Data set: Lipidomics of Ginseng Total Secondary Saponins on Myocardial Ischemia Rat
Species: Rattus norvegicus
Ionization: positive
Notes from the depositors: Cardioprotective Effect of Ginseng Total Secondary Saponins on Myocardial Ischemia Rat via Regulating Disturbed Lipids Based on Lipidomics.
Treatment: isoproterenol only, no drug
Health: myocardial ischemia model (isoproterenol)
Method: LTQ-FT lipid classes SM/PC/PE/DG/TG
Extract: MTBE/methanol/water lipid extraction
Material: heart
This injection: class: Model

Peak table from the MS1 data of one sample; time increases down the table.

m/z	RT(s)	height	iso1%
697.542	1074	8.3e3	-
681.518	1074	8.1e3	-
794.602	1074	7.8e3	-
927.660	1075	8.4e3	-
880.797	1076	3.6e3	-
566.427	1077	4.2e3	-
453.424	1078	4.8e3	-
830.550	1079	8.5e3	-
963.835	1081	6.5e3	-
901.804	1086	4.4e3	-
875.789	1092	7.9e3	-
877.804	1092	7.6e3	-
905.679	1092	6.6e3	-
403.232	1093	6.1e3	-
890.853	1094	8.7e3	-
429.240	1094	7.7e3	-
848.770	1094	5.1e3	-
830.551	1094	4.1e3	-
947.883	1097	8.3e3	-
413.266	1097	3.1e3	-
874.785	1098	8.7e3	-
895.850	1098	6.3e3	-
894.847	1102	9.4e3	-
927.661	1104	5.3e3	-
901.804	1108	4.7e3	-
900.802	1111	4.6e3	-
566.428	1112	4.8e3	-
816.583	1116	6.4e3	-
403.232	1117	7.7e3	-
703.500	1117	5.5e3	-
850.787	1117	5.1e3	70
988.918	1118	6.6e3	-
1012.927	1120	8.4e3	-
697.541	1120	5.6e3	-
962.901	1123	8.0e3	-
955.811	1123	6.6e3	-
1007.841	1128	4.9e3	-
425.214	1129	7.8e3	-
830.551	1129	6.6e3	-
681.518	1129	6.5e3	-
718.470	1129	6.0e3	-
810.624	1134	7.6e3	-
590.237	1135	9.5e3	-
803.542	1136	4.7e3	-
718.469	1138	5.3e3	-
794.601	1138	5.1e3	-
850.786	1140	3.8e3	-
974.911	1148	5.6e3	-
922.880	1150	5.0e3	-
803.542	1150	4.7e3	-
905.679	1151	5.0e3	-
588.409	1151	4.2e3	-
948.894	1152	5.2e3	-
718.471	1153	5.6e3	-
413.266	1153	4.3e3	-
815.490	1157	2.9e3	-
900.802	1163	3.7e3	-
679.489	1165	2.6e3	-
819.517	1166	3.6e3	-
989.929	1173	9.6e3	-
794.601	1174	6.2e3	-
718.469	1175	5.7e3	-
936.895	1177	8.5e3	76
703.500	1177	4.9e3	-
830.551	1178	4.2e3	-
816.584	1178	4.2e3	-
413.266	1187	4.7e3	-
718.470	1197	6.3e3	-
703.500	1197	4.8e3	-
815.492	1197	4.0e3	-
697.541	1197	4.0e3	-
588.409	1197	3.6e3	-
403.232	1198	5.3e3	-
830.551	1198	4.7e3	-
900.799	1200	3.1e3	-
819.515	1206	4.0e3	-
803.542	1207	5.3e3	-
430.244	1210	2.7e3	-
830.551	1215	4.3e3	-
679.490	1217	2.5e3	-
718.470	1221	3.7e3	-
804.546	1224	3.5e3	-
990.941	1225	4.8e3	-
681.517	1226	5.5e3	-
566.427	1227	3.4e3	-
874.787	1229	4.8e3	-
905.679	1231	3.2e3	-
588.410	1233	5.2e3	-
718.470	1236	3.3e3	-
794.601	1239	4.5e3	-
425.214	1240	8.5e3	-
591.240	1240	3.8e3	-
819.516	1240	3.3e3	-
425.214	1250	8.7e3	-
803.542	1250	6.0e3	-
697.541	1250	3.9e3	-
703.499	1250	3.8e3	-
815.490	1250	3.6e3	-
403.232	1251	6.4e3	-
413.266	1251	5.5e3	-
874.785	1251	3.4e3	-
794.602	1259	5.8e3	-
413.266	1259	5.3e3	-
819.516	1264	5.6e3	-
566.428	1267	3.6e3	-
413.266	1276	4.6e3	-
815.490	1277	3.3e3	-
429.240	1281	9.4e3	-
703.498	1281	2.9e3	-
819.515	1285	3.7e3	-
697.540	1289	3.8e3	-
430.243	1291	3.0e3	-
718.470	1292	5.2e3	-
591.240	1294	2.8e3	-
588.409	1299	3.2e3	-
815.490	1299	3.1e3	-
876.802	1306	4.0e3	-
679.488	1306	1.9e3	-
794.602	1310	4.9e3	-
697.541	1310	4.2e3	-
442.192	1310	3.4e3	-
463.318	1310	3.4e3	-
430.243	1310	3.0e3	-
588.409	1316	3.8e3	-
819.516	1319	3.7e3	-
830.551	1320	3.9e3	-
430.243	1320	3.1e3	-
591.240	1322	3.5e3	-
679.489	1322	1.6e3	-
816.582	1323	2.2e3	-
874.785	1326	2.3e3	-
703.500	1329	3.9e3	-
794.601	1336	3.6e3	-
815.490	1336	2.3e3	-
442.192	1347	3.5e3	-
566.428	1350	3.3e3	-
588.409	1350	3.2e3	-
679.488	1351	2.4e3	-
803.541	1364	6.1e3	-
794.601	1364	3.8e3	-
815.490	1370	3.6e3	-
718.470	1373	2.7e3	-
876.805	1375	3.4e3	-
403.233	1382	3.9e3	-
679.491	1382	2.1e3	-
413.266	1384	5.2e3	-
591.240	1385	3.4e3	-
588.409	1385	3.1e3	-
697.540	1387	3.4e3	-
905.679	1394	3.8e3	-
442.192	1394	3.1e3	-
830.550	1396	3.5e3	-
679.465	1399	1.2e3	-
413.266	1401	5.3e3	-
794.601	1401	3.5e3	-
697.540	1405	3.2e3	-
566.428	1407	4.8e3	-
718.471	1416	3.6e3	-
697.541	1417	3.1e3	-
588.409	1417	3.1e3	-
442.192	1418	4.2e3	-
819.517	1418	4.2e3	-
591.240	1418	3.5e3	-
804.546	1418	2.7e3	-
827.440	1421	3.1e3	-
